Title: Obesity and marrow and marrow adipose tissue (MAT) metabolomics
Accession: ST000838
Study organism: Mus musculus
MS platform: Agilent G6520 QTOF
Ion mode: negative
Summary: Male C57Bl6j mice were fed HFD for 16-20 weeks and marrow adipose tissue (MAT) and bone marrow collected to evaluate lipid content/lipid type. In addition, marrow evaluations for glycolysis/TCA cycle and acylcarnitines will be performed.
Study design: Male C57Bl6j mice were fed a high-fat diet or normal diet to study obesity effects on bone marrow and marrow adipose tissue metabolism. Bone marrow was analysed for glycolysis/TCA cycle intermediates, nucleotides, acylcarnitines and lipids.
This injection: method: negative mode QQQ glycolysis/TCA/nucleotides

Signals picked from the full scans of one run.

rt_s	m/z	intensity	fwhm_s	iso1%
435	335.903	7.5e2	9	-
436	119.022	1.3e3	38	-
436	317.095	7.5e2	7	-
437	250.044	1.3e3	8	-
437	257.928	1.1e3	39	-
439	195.033	8.9e2	17	-
440	259.925	8.6e2	71	-
441	489.278	8.5e2	26	-
444	196.905	7.5e2	15	-
446	265.150	1.0e3	81	-
447	171.141	8.9e2	7	-
448	335.907	8.2e2	12	-
448	155.867	8.0e2	92	-
448	157.125	8.0e2	69	-
449	437.093	1.3e3	19	-
449	430.981	7.4e2	11	-
450	281.252	1.3e3	122	-
450	250.040	1.1e3	23	-
451	128.034	1.6e3	122	-
451	227.203	1.5e3	33	-
451	195.037	8.9e2	24	-
451	372.135	7.7e2	16	-
452	330.978	1.3e3	40	-
452	326.028	9.4e2	28	-
454	529.290	8.2e2	61	47
454	317.093	7.9e2	8	-
455	501.265	8.7e2	38	-
456	389.123	9.8e2	11	-
457	430.981	8.1e2	8	-
457	330.088	7.6e2	23	-
457	276.935	7.5e2	37	-
457	195.907	7.5e2	51	-
458	293.180	9.3e2	118	-
459	250.044	1.2e3	13	-
460	136.934	7.8e2	24	-
461	251.032	7.3e2	13	-
463	257.929	1.1e3	49	-
463	270.903	1.0e3	18	-
463	153.870	9.5e2	97	-
463	332.920	8.9e2	10	-
464	250.982	1.4e3	37	-
464	370.872	7.4e2	31	-
465	289.912	1.3e3	29	-
465	253.016	9.4e2	8	-
465	318.066	7.9e2	19	-
467	347.091	1.4e3	122	-
467	365.891	7.6e2	63	-
468	311.171	1.4e3	53	-
468	487.285	1.4e3	51	-
468	331.100	1.3e3	58	-
468	325.184	1.1e3	17	-
468	313.911	1.0e3	42	-
468	195.033	9.0e2	6	-
468	111.003	8.0e2	40	-
469	326.024	1.2e3	13	-
469	177.042	1.2e3	72	-
469	280.987	1.0e3	5	-
470	250.043	1.2e3	14	-
473	335.904	8.2e2	28	-
474	195.036	7.6e2	13	-
475	330.977	1.5e3	20	-
475	209.069	1.2e3	19	-
475	253.020	1.1e3	15	-
476	337.902	9.4e2	34	-
477	325.187	1.0e3	21	-
477	269.250	8.1e2	69	-
477	318.065	8.0e2	12	-
477	291.104	7.8e2	19	-
479	136.933	9.4e2	7	-
479	265.152	8.5e2	26	-
480	135.896	1.1e3	137	-
480	503.275	8.0e2	52	-
481	227.204	1.6e3	73	-
481	489.286	8.5e2	6	-
482	313.914	8.9e2	32	-
483	380.979	1.4e3	119	-
483	270.907	8.5e2	12	-
484	332.922	8.3e2	10	-
485	341.036	1.4e3	93	-
485	241.220	1.3e3	105	-
485	529.285	8.3e2	19	-
486	388.135	1.2e3	52	-
487	346.097	9.6e2	30	-
488	269.252	8.0e2	11	-
490	389.124	1.2e3	25	-
490	253.220	1.0e3	111	-
490	313.911	8.3e2	75	-
491	430.975	8.2e2	33	-
492	624.326	8.7e2	40	-
494	331.104	1.4e3	19	-
494	318.070	8.0e2	29	-
494	343.107	7.4e2	9	-
495	250.041	1.2e3	33	-
495	280.985	1.1e3	30	-
495	390.131	8.1e2	70	-
496	253.019	1.2e3	21	-
496	225.080	9.1e2	9	-
496	299.202	8.4e2	21	-
496	486.255	7.9e2	49	-
497	257.931	7.6e2	7	-
500	367.062	1.0e3	13	-
501	263.058	1.4e3	96	-
501	212.931	1.1e3	53	-
501	335.905	8.1e2	25	-
501	275.110	7.9e2	18	-
502	332.919	7.8e2	34	-
503	163.026	7.7e2	23	-
503	136.934	7.3e2	25	-
504	489.278	8.5e2	23	-
505	290.070	7.4e2	24	-
507	209.068	1.1e3	98	-
507	502.258	8.5e2	6	-
507	529.293	8.4e2	9	-
509	317.095	1.2e3	47	-
509	396.865	7.5e2	14	-
510	501.266	8.4e2	43	-
511	461.266	9.6e2	6	-
511	325.186	9.2e2	76	-
512	116.966	7.7e2	10	-
512	390.128	7.3e2	9	-
513	529.287	7.6e2	11	-
515	370.873	8.4e2	30	-
516	313.916	7.8e2	11	-
517	331.102	1.4e3	25	-
517	318.066	9.5e2	10	-
517	330.087	7.4e2	38	-
519	330.980	1.2e3	10	-
519	257.929	9.8e2	30	-
520	275.058	8.0e2	10	-
520	423.096	7.4e2	15	-
521	390.131	9.9e2	12	-
521	489.282	9.6e2	11	-
521	538.962	8.8e2	15	-
521	503.273	8.3e2	41	-
523	372.138	7.9e2	41	-
524	275.107	7.4e2	18	-
525	430.979	1.0e3	72	-
526	250.040	1.3e3	5	-
526	332.919	8.9e2	65	-
529	290.909	9.7e2	17	-
530	415.181	7.6e2	38	-
531	331.106	1.5e3	24	-
532	330.089	9.2e2	43	-
532	157.125	9.1e2	69	-
532	489.275	8.3e2	14	-
536	281.250	1.1e3	50	-
536	390.132	8.6e2	16	-
536	343.108	7.5e2	25	-
537	486.253	9.1e2	44	-
537	260.921	7.4e2	13	-
538	515.282	8.6e2	58	-
538	502.253	8.3e2	27	-
539	250.984	1.6e3	69	-
539	275.059	9.3e2	6	-
540	111.001	9.0e2	13	-
540	372.139	8.3e2	31	-
540	367.066	7.6e2	9	-
541	285.103	1.4e3	86	-
541	317.098	1.1e3	9	-
542	318.069	1.1e3	41	-
542	198.956	9.4e2	68	-
543	290.912	9.8e2	10	-
544	331.102	1.6e3	33	34
544	155.867	7.5e2	23	-
545	195.036	9.7e2	17	-
545	276.935	7.4e2	47	-
546	265.151	9.6e2	46	-
547	153.870	1.0e3	52	-
548	177.041	1.2e3	92	-
548	253.017	1.0e3	7	-
548	529.288	9.1e2	16	-
548	269.250	7.4e2	57	-
551	270.904	9.0e2	7	-
551	275.107	9.0e2	38	-
553	391.120	7.9e2	37	-
555	230.989	1.3e3	206	-
556	330.978	1.3e3	37	-
556	94.926	8.5e2	18	-
557	92.929	1.0e3	73	-
558	136.933	8.0e2	11	-
559	128.035	1.0e3	16	-
559	489.279	9.8e2	24	-
559	290.071	9.7e2	44	-
559	275.056	9.6e2	74	-
559	538.965	9.0e2	8	-
560	503.280	9.8e2	5	-
560	538.960	9.4e2	15	-
560	624.324	8.2e2	78	-
561	487.288	1.6e3	7	-
562	317.096	1.5e3	37	-
563	119.022	1.3e3	27	-
563	257.932	7.5e2	14	-
564	209.064	1.0e3	22	-
564	340.040	7.3e2	72	-
565	489.284	1.2e3	13	-
565	372.141	9.5e2	34	-
567	116.967	7.5e2	20	-
568	263.060	1.0e3	8	-
569	253.219	8.5e2	17	-
569	291.101	7.6e2	19	-
